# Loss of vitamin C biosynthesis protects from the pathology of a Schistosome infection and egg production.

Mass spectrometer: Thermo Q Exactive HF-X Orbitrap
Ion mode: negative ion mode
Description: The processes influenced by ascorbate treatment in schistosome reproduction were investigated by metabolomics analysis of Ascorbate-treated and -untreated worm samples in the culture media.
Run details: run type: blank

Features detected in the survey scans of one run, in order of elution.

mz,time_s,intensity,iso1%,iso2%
200.945,631,3.5e5,-,-
255.229,631,2.5e5,-,-
335.902,631,9.6e4,-,-
227.165,631,8.6e4,-,-
358.841,631,8.2e4,-,-
342.877,631,7.4e4,-,-
396.796,631,5.9e4,-,-
156.991,632,1.6e6,-,-
135.945,632,9.4e5,-,-
298.922,632,1.5e5,-,-
358.851,632,1.3e5,-,-
326.188,632,7.1e4,-,-
282.252,632,6.7e4,-,-
154.919,632,6.0e4,-,-
271.228,632,5.7e4,-,-
261.073,633,5.4e5,-,-
255.156,633,1.9e5,-,-
170.997,633,1.5e5,-,-
282.948,633,1.5e5,-,-
272.895,633,9.0e4,-,-
158.127,633,6.4e4,-,-
241.181,633,6.2e4,-,-
243.062,633,5.9e4,-,-
138.971,635,5.9e5,-,-
154.062,635,5.0e5,-,-
165.058,635,3.5e5,-,-
140.072,635,6.8e4,-,-
121.031,636,7.0e5,-,-
247.057,636,7.5e4,-,-
339.928,636,5.5e4,-,-
141.092,636,5.4e4,-,-
151.040,636,5.1e4,-,-
165.023,637,2.9e5,-,-
165.007,637,7.6e4,-,-
130.957,637,6.2e4,-,-
165.036,637,6.1e4,-,-
154.015,637,6.1e4,-,-
237.092,637,5.0e4,-,-
119.059,638,1.7e5,-,-
204.913,638,6.6e4,-,-
165.067,638,5.4e4,-,-
114.936,639,1.4e5,-,-
257.925,640,9.5e4,-,-
119.033,640,7.7e4,-,-
233.924,640,7.2e4,-,-
129.039,640,5.9e4,-,-
239.140,640,5.2e4,-,-
191.020,641,1.6e6,-,-
196.903,641,6.6e4,-,-
300.883,641,5.0e4,-,-
96.970,643,8.1e5,-,-
210.932,643,3.6e5,-,-
172.830,643,1.6e5,-,-
77.040,643,1.0e5,-,-
165.015,644,2.9e5,-,-
114.936,644,1.3e5,-,-
184.938,644,6.2e4,-,-
360.990,644,6.0e4,-,-
232.925,645,3.1e5,-,-
216.981,646,1.7e5,-,-
174.955,646,1.6e5,-,-
286.974,646,8.3e4,-,-
154.947,647,5.7e5,-,-
203.056,647,1.5e5,-,-
302.890,647,6.5e4,-,-
280.958,647,6.4e4,-,-
155.005,648,2.3e5,-,-
137.024,648,1.3e5,-,-
283.355,650,6.6e4,-,-
158.090,650,6.2e4,-,-
180.088,650,5.3e4,-,-
248.058,651,6.9e4,-,-
187.001,651,5.1e4,-,-
213.002,651,5.1e4,-,-
250.145,651,5.0e4,-,-
255.241,652,1.3e5,-,-
119.032,652,1.0e5,-,-
209.934,652,9.9e4,-,-
328.985,652,9.4e4,-,-
155.037,652,7.8e4,-,-
165.059,653,4.4e5,-,-
119.059,653,1.7e5,-,-
255.309,653,1.6e5,23,-
85.029,653,1.5e5,-,-
121.054,653,1.3e5,-,-
234.922,653,5.4e4,-,-
156.991,654,1.6e6,-,-
191.026,654,6.3e4,-,-
174.829,654,6.0e4,-,-
418.901,654,5.0e4,-,-
150.002,655,7.1e4,-,-
360.932,655,5.7e4,-,-
112.012,655,5.1e4,-,-
164.011,655,4.8e4,-,-
165.023,657,3.3e5,-,-
77.040,657,9.8e4,-,-
96.977,657,7.4e4,-,-
165.032,657,7.1e4,-,-
128.037,657,6.5e4,-,-
124.004,657,5.4e4,-,-
372.971,658,4.4e5,-,-
371.974,658,1.1e5,-,-
220.887,658,9.0e4,-,-
292.892,658,6.0e4,-,-
165.058,659,4.2e5,-,-
233.979,659,6.1e4,-,-
156.944,659,6.0e4,-,-
299.027,659,5.8e4,-,-
522.886,659,5.0e4,-,-
166.054,660,7.7e5,-,-
293.997,660,1.9e5,-,-
220.945,660,1.9e5,-,-
242.873,660,6.1e4,-,-
111.009,661,9.5e5,-,-
294.993,661,8.6e5,7,-
154.966,661,8.3e5,-,-
165.016,661,1.9e5,-,-
102.020,661,1.8e5,-,-
119.011,661,1.8e5,-,-
254.961,661,7.6e4,-,-
121.026,661,7.5e4,-,-
100.004,661,6.6e4,-,-
125.044,661,5.9e4,-,-
156.961,661,5.6e4,-,-
165.015,662,3.2e5,-,-
236.919,663,9.3e4,-,-
119.032,663,8.5e4,-,-
273.010,663,6.0e4,-,-
456.857,663,5.2e4,-,-
121.039,665,1.2e5,-,-
147.030,665,1.2e5,-,-
165.025,665,9.9e4,-,-
283.175,665,9.3e4,-,-
191.015,665,8.2e4,-,-
112.004,665,6.2e4,-,-
80.012,665,5.0e4,-,-
185.082,666,9.3e4,-,-
123.009,666,5.6e4,-,-
96.977,667,7.5e4,-,-
174.962,667,6.3e4,-,-
213.086,667,6.2e4,-,-
189.041,668,1.0e5,-,-
99.926,668,6.6e4,-,-
183.103,668,5.3e4,-,-
158.127,668,5.2e4,-,-
418.902,669,5.7e4,-,-
356.898,669,5.6e4,-,-
156.067,669,5.4e4,-,-
73.029,670,3.8e5,-,-
246.981,670,1.9e5,-,-
131.082,670,1.4e5,-,-
204.971,670,1.1e5,-,-
127.040,670,7.0e4,-,-
538.860,670,6.0e4,-,-
340.924,672,1.4e5,-,-
138.988,672,7.5e4,-,-
240.970,673,7.8e4,-,-
238.870,674,7.8e5,-,-
237.871,674,7.4e5,-,-
234.872,674,6.5e5,-,-
236.871,674,3.7e5,-,-
173.009,674,3.5e5,-,-
165.015,674,2.9e5,-,-
161.894,674,1.8e5,-,-
164.895,674,1.5e5,-,-
314.848,674,6.3e4,-,-
337.797,674,5.4e4,-,-
259.921,674,4.8e4,-,-
240.871,675,1.1e6,-,-
239.871,675,5.1e5,-,-
242.873,675,4.9e5,-,-
162.893,675,4.4e5,-,-
160.893,675,3.1e5,-,-
159.894,675,2.8e5,-,-
156.895,675,2.4e5,-,-
158.893,675,2.1e5,-,-
312.850,675,1.1e5,-,-
270.216,675,6.6e4,-,-
320.850,675,6.1e4,-,-
174.828,675,4.9e4,-,-
318.848,676,1.5e5,-,-
316.847,676,1.1e5,-,-
187.025,676,6.8e4,-,-
317.849,676,6.6e4,-,-
155.005,677,1.6e5,-,-
315.848,677,9.8e4,-,-
204.904,677,5.6e4,-,-
156.991,679,1.7e6,-,-
241.870,679,5.3e4,-,-
175.025,680,8.1e4,-,-
191.020,683,1.6e6,-,-
164.979,683,4.1e5,-,-
194.903,683,1.8e5,-,-
283.353,684,8.4e4,-,-
155.108,684,5.8e4,-,-
204.913,684,5.6e4,-,-
370.936,684,4.8e4,-,-
77.040,685,1.1e5,-,-
441.224,685,5.5e4,-,-
147.030,687,1.1e5,-,-
